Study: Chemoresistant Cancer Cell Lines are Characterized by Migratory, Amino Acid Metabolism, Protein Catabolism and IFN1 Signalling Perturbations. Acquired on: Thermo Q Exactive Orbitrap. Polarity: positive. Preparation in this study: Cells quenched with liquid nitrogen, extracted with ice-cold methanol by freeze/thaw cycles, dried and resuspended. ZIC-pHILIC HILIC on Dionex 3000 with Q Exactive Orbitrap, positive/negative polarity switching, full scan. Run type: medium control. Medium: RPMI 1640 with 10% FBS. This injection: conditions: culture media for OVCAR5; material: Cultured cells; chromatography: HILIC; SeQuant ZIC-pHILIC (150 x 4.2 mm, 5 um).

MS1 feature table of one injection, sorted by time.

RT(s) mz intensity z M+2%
731 241.1544 8.3e5 - -
731 117.4415 6.0e5 - -
732 182.0925 1.3e6 - -
732 162.0503 1.1e6 - -
732 144.9377 9.5e5 - -
732 340.7391 7.5e5 - -
732 172.1334 6.5e5 - -
732 212.0162 5.2e5 - -
733 144.9668 1.5e6 - -
733 229.1183 7.8e5 - -
733 124.0872 6.6e5 - -
734 145.0050 1.4e6 - -
734 331.2545 1.0e6 - -
734 344.1342 8.1e5 - -
734 227.1874 8.0e5 - -
734 375.2393 6.9e5 - -
735 144.9940 2.6e6 - -
736 146.9926 1.1e6 - -
736 144.9350 9.1e5 - -
736 146.1652 7.2e5 - -
736 90.0914 5.2e5 - -
736 194.1177 2.6e6 - -
736 341.7638 1.9e6 - -
736 193.1423 8.2e5 - -
737 121.9581 1.2e6 - -
737 144.1021 1.1e6 - -
739 116.0327 1.1e6 - -
739 300.2036 9.9e5 - -
739 92.0588 8.0e5 - -
740 157.0974 2.9e6 - -
740 445.1646 1.9e6 - -
740 160.0345 1.6e6 - -
740 246.0297 9.8e5 - -
740 212.8971 8.0e5 - -
741 121.0813 2.1e6 - -
741 271.1434 8.4e5 - -
741 311.9482 7.3e5 - -
742 475.3257 2.5e6 - -
742 205.0034 1.6e6 - -
742 340.2812 1.2e6 - -
742 154.0265 1.0e6 - -
743 227.6773 1.5e6 - -
743 202.0826 9.1e5 - -
744 116.7046 2.5e6 - -
744 237.1478 2.4e6 - -
744 115.4405 2.3e6 - -
744 488.2967 1.3e6 - -
745 229.1547 2.7e6 - -
745 368.1790 1.8e6 - -
745 483.2415 1.7e6 - -
745 329.1545 1.2e6 - -
745 410.1074 8.7e5 - -
746 116.0913 2.9e6 - -
746 408.1102 1.7e6 - -
746 220.0225 1.1e6 - -
746 207.0018 1.1e6 - -
746 231.1460 1.1e6 - -
746 143.0817 1.5e6 - -
746 343.2421 1.4e6 - -
746 498.2812 1.0e6 - -
746 502.7110 8.4e5 - -
748 400.2438 1.1e6 - -
749 202.0823 8.8e5 - -
749 144.9377 7.7e5 - -
750 701.4924 1.4e6 - -
750 122.0880 6.4e5 - -
750 324.8257 6.0e5 - -
751 398.8818 1.1e6 - -
751 396.8847 7.7e5 - -
752 309.9498 2.6e6 - -
752 116.7073 1.2e6 - -
753 950.7088 7.1e5 - -
753 349.7665 6.6e5 - -
753 413.2882 6.5e5 - -
754 191.0291 2.0e6 - -
754 434.8595 9.4e5 - -
754 271.1432 6.8e5 - -
755 297.0937 1.7e6 - -
755 133.0607 1.7e6 - -
755 291.0319 8.8e5 - -
755 115.0504 8.6e5 - -
755 212.1281 6.7e5 - -
756 155.0427 7.6e5 - -
756 422.7441 5.3e5 - -
756 335.8088 4.9e5 - -
757 337.0870 2.4e6 - -
757 101.0599 9.6e5 - -
757 247.1287 9.3e5 - -
757 243.1327 5.6e5 - -
758 164.0920 2.0e6 - -
758 116.1061 5.2e5 - -
760 234.1283 2.7e6 1 -
760 951.0391 1.3e6 - -
760 277.0895 9.2e5 - -
760 383.2172 7.6e5 - -
760 402.1167 5.2e5 - -
761 169.0474 1.6e6 - -
761 331.2534 9.0e5 - -
761 951.2607 8.9e5 - -
761 144.9351 8.6e5 - -
761 212.0123 5.0e5 - -
764 134.0813 1.6e6 - -
764 344.1338 1.5e6 - -
764 161.0922 1.1e6 - -
764 380.1346 7.4e5 - -
764 698.6564 6.5e5 3 -
764 322.8672 5.5e5 - -
764 149.0230 4.9e5 - -
764 151.8615 4.9e5 - -
764 166.0861 4.8e5 - -
765 144.9635 1.7e6 - -
765 182.0549 1.0e6 - -
765 150.0585 7.8e5 - -
765 855.9376 1.2e6 - -
765 150.1125 6.0e5 - -
766 163.1094 6.0e5 - -
766 259.0924 5.6e5 - -
766 104.9591 5.1e5 - -
767 166.9802 8.0e5 - -
767 182.0182 7.3e5 - -
768 144.9667 2.2e6 - -
768 182.0594 2.0e6 - -
768 212.0678 1.3e6 - -
768 385.1367 1.2e6 - -
768 366.1157 1.1e6 - -
768 1069.6676 1.1e6 - -
768 146.9646 1.0e6 - -
768 223.1076 1.0e6 - -
768 279.1592 6.6e5 - -
768 262.1285 6.4e5 - -
768 304.1005 5.9e5 - -
769 145.0013 2.7e6 - -
769 182.0646 2.6e6 - -
769 182.1080 2.3e6 - -
769 274.0918 1.9e6 - -
769 144.9600 1.8e6 - -
769 212.1288 1.5e6 - -
769 146.9999 1.3e6 - -
769 220.0372 1.2e6 - -
769 950.9289 1.1e6 - -
769 190.1076 8.4e5 - -
769 107.0491 7.9e5 - -
769 182.1468 7.6e5 - -
769 324.8656 6.9e5 - -
769 91.0543 6.7e5 - -
769 333.8113 6.1e5 - -
770 314.0846 1.1e6 - -
770 350.0879 9.9e5 - -
770 950.7070 7.6e5 - -
770 600.4042 6.6e5 - -
770 416.7787 6.3e5 - -
770 120.0526 5.5e5 - -
770 316.0997 4.9e5 - -
771 118.0653 1.2e6 - -
771 174.0851 8.1e5 - -
772 328.1058 1.9e6 - -
772 121.0648 1.0e6 - -
772 300.2038 9.8e5 - -
772 349.7661 7.0e5 - -
772 249.1846 6.2e5 - -
772 340.2168 5.1e5 - -
773 287.0280 1.4e6 - -
773 153.0759 1.3e6 - -
773 128.0709 7.6e5 - -
773 209.9148 4.9e5 - -
773 168.0690 4.7e5 - -
774 112.0870 3.2e6 - -
774 226.0450 2.4e6 - -
774 285.0299 2.0e6 - -
774 391.2838 8.6e5 - -
774 131.9618 7.9e5 - -
774 145.0993 7.2e5 - -
774 213.1231 5.4e5 - -
774 193.0951 4.8e5 - -
775 167.0567 1.8e6 - -
775 95.0605 1.3e6 - -
775 146.9601 1.1e6 - -
775 504.7091 9.3e5 - -
775 90.0914 7.4e5 - -
775 171.0894 5.8e5 - -
775 104.9591 4.9e5 - -
775 144.9634 2.5e6 - -
775 120.0114 1.5e6 - -
775 148.0222 1.5e6 - -
775 148.0586 1.4e6 - -
775 182.1030 1.4e6 - -
775 285.8170 1.2e6 - -
775 146.9962 9.9e5 - -
775 151.0419 9.7e5 - -
775 212.1224 9.0e5 - -
775 356.2794 7.8e5 - -
775 204.0097 7.3e5 - -
775 133.0192 7.2e5 - -
775 437.1331 7.1e5 - -
775 232.1906 6.9e5 - -
776 323.8505 1.9e6 - -
776 149.0269 1.2e6 - -
777 250.9910 1.9e6 - -
777 331.2545 1.1e6 - -
777 88.0215 1.0e6 - -
